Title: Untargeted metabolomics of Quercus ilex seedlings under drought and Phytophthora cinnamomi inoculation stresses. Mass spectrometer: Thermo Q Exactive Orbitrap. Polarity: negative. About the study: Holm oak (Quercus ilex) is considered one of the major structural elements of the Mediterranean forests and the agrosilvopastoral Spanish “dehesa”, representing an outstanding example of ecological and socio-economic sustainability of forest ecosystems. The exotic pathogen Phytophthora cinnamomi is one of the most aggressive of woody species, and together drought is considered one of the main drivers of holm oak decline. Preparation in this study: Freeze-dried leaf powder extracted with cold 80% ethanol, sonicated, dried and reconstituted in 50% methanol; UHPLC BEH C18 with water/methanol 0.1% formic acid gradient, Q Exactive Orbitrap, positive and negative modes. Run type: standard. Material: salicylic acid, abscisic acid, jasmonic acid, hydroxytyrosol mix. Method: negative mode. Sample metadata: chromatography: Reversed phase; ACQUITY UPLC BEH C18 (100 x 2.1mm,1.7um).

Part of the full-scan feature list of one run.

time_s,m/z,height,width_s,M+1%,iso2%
622,421.1871,5.9e5,3,-,-
622,128.9282,3.4e5,109,-,-
622,213.9105,2.1e5,41,-,-
622,519.1483,1.3e5,30,-,-
622,129.0192,1.1e5,6,-,-
622,234.9112,1.1e5,11,-,-
623,113.5555,6.9e5,6,-,-
623,241.9134,2.9e5,46,-,-
623,260.9016,1.5e5,46,-,-
623,111.0200,1.0e5,12,-,-
623,248.9428,9.5e4,7,-,-
624,113.5547,8.3e5,8,-,-
624,112.4207,8.2e5,8,-,-
624,238.9313,7.0e5,322,-,-
624,100.9299,2.0e5,99,-,-
624,159.9818,9.2e4,9,-,-
624,99.9256,1.0e6,5,-,-
624,210.8837,6.9e5,3,-,-
624,374.9054,5.2e5,210,-,-
624,212.8814,5.1e5,3,-,-
624,532.8653,1.7e5,119,-,-
624,458.8618,1.2e5,62,-,-
624,130.9835,1.2e5,35,-,-
624,164.9444,9.4e4,6,-,-
624,234.9484,8.3e4,11,-,-
625,456.8622,1.1e5,37,-,-
625,160.9352,1.1e5,6,-,-
625,113.0166,1.1e5,6,-,-
625,181.9469,9.1e4,10,-,-
625,250.1446,8.2e4,13,-,-
626,112.9460,3.3e5,33,-,-
626,404.8424,1.3e5,67,-,-
626,112.9656,1.2e5,14,-,-
626,512.8790,9.5e4,15,-,-
626,393.2312,9.2e4,10,-,-
626,600.8532,9.2e4,11,-,-
627,99.9256,1.1e6,10,-,-
627,267.9189,1.9e5,59,-,-
627,475.1741,1.7e5,17,-,-
627,172.9410,1.6e5,68,-,-
627,112.4046,1.2e5,41,-,-
627,248.9773,9.6e4,16,-,-
627,808.7747,9.0e4,5,-,-
627,326.8650,7.6e4,6,-,-
628,407.1867,4.1e5,15,20,-
628,248.9731,2.7e5,17,-,-
628,382.9247,1.5e5,102,-,-
628,190.8906,1.4e5,57,-,-
628,174.9636,1.3e5,15,-,-
628,268.8680,1.2e5,18,-,-
628,249.0829,1.2e5,18,-,-
628,324.9173,9.4e4,7,-,-
628,374.8550,9.0e4,11,-,-
628,306.9185,7.5e5,271,-,-
628,91.4601,2.3e5,3,-,-
628,401.9247,1.5e5,24,-,-
629,198.9313,7.9e5,204,-,-
629,240.9284,2.7e5,76,-,-
629,466.8729,1.2e5,45,-,-
629,269.1214,1.1e5,28,-,-
629,259.9332,1.0e5,11,-,-
629,459.8918,9.5e4,12,-,-
629,536.8831,9.5e4,11,-,-
629,470.8836,9.4e4,11,-,-
630,277.1838,2.6e5,4,-,-
630,340.8628,1.0e5,33,-,-
630,176.9088,8.5e4,7,-,-
631,132.9481,1.7e5,105,-,-
631,127.0148,1.2e5,11,-,-
631,113.5706,1.0e5,16,-,-
631,150.9475,9.6e4,6,-,-
632,291.1995,3.3e5,8,-,-
632,113.0171,1.2e5,7,-,-
632,113.0045,1.2e5,44,-,-
632,239.0770,1.0e5,4,-,-
632,246.8940,9.4e4,18,-,-
632,734.8274,8.7e4,7,-,-
633,485.2781,4.4e5,3,-,-
633,113.5572,3.0e5,4,-,-
633,112.4228,2.7e5,7,-,-
633,458.8369,1.5e5,15,-,-
633,199.9313,1.0e5,7,-,-
634,271.2275,4.2e5,3,-,-
634,398.8856,2.4e5,148,-,-
634,264.9243,1.2e5,23,-,-
634,628.8722,1.2e5,19,-,-
635,378.8668,1.3e5,45,-,-
635,248.9772,9.0e4,8,-,-
636,113.0109,1.5e5,21,-,-
637,112.9949,2.8e5,10,-,-
637,155.8740,1.7e5,41,-,-
637,513.1292,1.1e5,6,-,-
637,112.4194,8.7e5,10,-,-
637,113.5556,8.5e5,5,-,-
637,327.1899,4.2e5,7,-,-
637,91.4599,2.2e5,7,-,-
637,325.1640,1.3e5,5,-,-
637,323.1681,1.1e5,11,-,-
637,314.8817,9.3e4,5,-,-
637,99.0087,8.3e4,15,-,-
